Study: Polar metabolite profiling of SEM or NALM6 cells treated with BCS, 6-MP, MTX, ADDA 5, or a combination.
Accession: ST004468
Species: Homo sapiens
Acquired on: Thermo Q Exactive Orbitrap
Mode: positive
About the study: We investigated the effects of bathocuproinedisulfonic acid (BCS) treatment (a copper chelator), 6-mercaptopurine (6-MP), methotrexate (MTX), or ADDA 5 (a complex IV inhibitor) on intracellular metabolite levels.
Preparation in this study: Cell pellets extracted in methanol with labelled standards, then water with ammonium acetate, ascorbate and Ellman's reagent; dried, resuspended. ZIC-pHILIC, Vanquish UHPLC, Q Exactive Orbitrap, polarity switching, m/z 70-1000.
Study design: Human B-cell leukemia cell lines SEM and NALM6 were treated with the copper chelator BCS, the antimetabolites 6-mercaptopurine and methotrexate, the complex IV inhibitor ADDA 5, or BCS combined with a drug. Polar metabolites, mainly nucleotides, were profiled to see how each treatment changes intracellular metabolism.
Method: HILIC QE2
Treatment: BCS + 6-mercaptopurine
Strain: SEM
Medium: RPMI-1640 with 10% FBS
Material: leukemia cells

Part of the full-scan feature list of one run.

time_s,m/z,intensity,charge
569,213.087,1.2e5,-
569,204.087,1.2e5,-
571,231.061,1.3e6,-
571,321.092,1.1e6,1
571,537.042,9.6e5,1
571,393.102,9.4e5,-
571,221.077,9.3e5,-
571,345.042,8.0e5,-
571,249.071,7.8e5,-
571,264.071,7.3e5,-
571,178.071,7.2e5,-
571,301.052,7.1e5,-
571,340.087,6.5e5,-
571,206.066,5.6e5,-
571,160.060,5.6e5,-
571,134.045,5.6e5,-
571,204.044,5.1e5,-
571,324.092,5.0e5,-
571,144.982,4.6e5,-
571,347.071,4.4e5,-
571,329.047,4.4e5,-
571,101.060,3.9e5,-
571,347.058,3.3e5,-
571,127.039,3.3e5,-
571,364.123,3.2e5,-
571,164.055,3.1e5,-
571,305.049,3.0e5,-
571,361.085,2.8e5,-
571,365.118,2.8e5,-
571,433.094,2.8e5,-
571,200.055,2.7e5,-
571,323.060,2.6e5,-
571,366.102,2.5e5,-
571,384.090,2.5e5,-
571,567.050,2.5e5,-
571,244.043,2.2e5,-
571,344.058,2.2e5,-
571,272.076,2.1e5,-
571,300.070,1.9e5,-
571,170.044,1.8e5,-
571,323.108,1.7e5,-
571,287.087,1.7e5,-
571,301.066,1.7e5,-
571,143.034,1.6e5,-
571,693.135,1.6e5,-
571,389.118,1.5e5,-
571,261.071,1.4e5,-
571,339.070,1.4e5,-
571,317.048,1.4e5,-
571,452.103,1.3e5,-
571,338.341,1.3e5,-
571,182.045,1.3e5,-
571,403.098,1.3e5,-
571,175.071,1.3e5,-
571,136.039,1.2e5,-
572,172.060,8.5e5,-
572,290.098,7.5e5,-
572,185.056,7.3e5,-
572,316.065,6.2e5,-
572,265.111,4.8e5,-
572,363.052,3.0e5,-
572,344.097,2.3e5,-
572,150.027,2.2e5,-
572,298.053,1.9e5,-
572,286.055,1.7e5,-
572,315.081,1.7e5,-
572,407.129,1.6e5,-
572,396.113,1.5e5,-
572,155.034,1.5e5,-
572,190.050,1.3e5,-
572,244.165,1.3e5,-
572,362.069,1.3e5,-
574,508.110,9.2e5,1
574,281.061,3.2e5,-
574,285.070,2.8e5,-
574,161.096,1.7e5,-
574,425.044,1.6e5,-
574,380.167,1.4e5,-
574,445.977,1.4e5,-
575,355.068,1.3e6,1
575,279.159,2.8e5,-
575,232.093,2.7e5,-
575,350.119,2.3e5,-
575,358.072,2.0e5,-
575,332.078,1.8e5,-
575,302.098,1.8e5,-
575,423.124,1.6e5,-
575,558.165,1.6e5,-
575,346.061,1.5e5,-
577,130.046,8.2e5,-
577,198.051,6.8e5,-
577,338.119,6.4e5,-
577,530.038,6.1e5,-
577,148.050,3.4e5,-
577,509.161,3.4e5,-
577,192.024,1.7e5,-
577,370.145,1.6e5,-
577,85.052,1.5e5,-
577,173.201,1.3e5,-
577,327.008,1.2e5,-
578,317.082,4.5e5,-
578,295.113,4.3e5,-
578,203.114,3.3e5,-
578,89.055,2.7e5,-
578,384.114,2.5e5,-
578,130.058,1.9e5,-
578,364.104,1.8e5,-
578,406.097,1.7e5,-
578,329.005,1.4e5,-
578,130.089,1.4e5,-
578,178.159,1.3e5,-
578,540.156,1.2e5,-
580,131.034,1.2e6,-
580,76.039,8.6e5,-
580,85.028,6.6e5,-
580,98.984,4.2e5,-
580,107.065,2.8e5,-
580,122.071,2.1e5,-
580,279.091,1.5e5,-
580,433.330,1.5e5,-
580,120.044,1.3e5,-
581,136.064,1.5e6,-
581,96.044,1.5e6,-
581,149.058,1.2e6,-
581,240.108,5.9e5,-
581,222.097,3.9e5,-
581,97.028,3.2e5,-
581,153.071,1.9e5,-
581,79.043,1.7e5,-
581,238.045,1.7e5,-
581,75.031,1.6e5,-
581,368.091,1.4e5,-
583,184.062,1.2e6,-
583,420.331,7.1e5,-
583,148.052,6.4e5,-
583,126.055,4.2e5,-
583,86.096,3.9e5,-
583,145.050,3.3e5,-
583,148.070,3.3e5,-
583,184.092,2.6e5,-
583,88.022,2.4e5,-
583,460.203,2.1e5,-
583,239.148,2.1e5,-
583,71.072,1.6e5,-
583,147.073,1.3e5,-
583,228.232,1.3e5,-
584,216.063,9.4e5,-
584,110.057,8.3e5,-
584,280.136,5.1e5,-
584,604.060,4.5e5,-
584,427.105,2.9e5,-
584,166.026,2.3e5,-
584,123.100,1.6e5,-
584,150.076,1.3e5,-
586,185.071,1.4e6,-
586,237.108,6.5e5,-
586,389.120,5.1e5,-
586,538.135,3.7e5,-
586,156.042,3.6e5,-
586,222.029,3.2e5,-
586,80.973,3.0e5,-
586,71.073,3.0e5,-
586,115.039,2.9e5,-
586,395.160,2.5e5,-
586,516.152,2.5e5,-
586,247.140,1.8e5,-
586,352.321,1.7e5,-
586,172.133,1.5e5,-
586,554.133,1.4e5,-
586,377.166,1.2e5,-
587,298.096,3.8e5,-
587,164.080,2.4e5,-
587,515.135,2.4e5,-
587,194.085,1.7e5,-
587,663.453,1.5e5,-
587,305.086,1.3e5,-
587,158.165,1.2e5,-
589,339.107,4.0e5,-
589,263.049,2.1e5,-
589,164.143,1.2e5,-
590,584.145,4.0e5,-
590,285.069,2.5e5,-
590,174.076,1.3e5,-
591,710.116,7.3e5,1
591,184.089,3.8e5,-
591,159.076,2.0e5,-
591,130.159,1.9e5,-
591,102.091,1.4e5,-
593,98.984,1.4e6,-
593,104.107,5.5e5,-
593,92.046,3.2e5,-
593,184.100,2.9e5,-
593,345.105,2.3e5,-
593,76.459,1.5e5,-
594,139.055,1.2e6,-
594,691.137,7.9e5,1
594,136.061,5.6e5,-
594,116.034,2.3e5,-
594,177.033,1.9e5,-
594,121.045,1.8e5,-
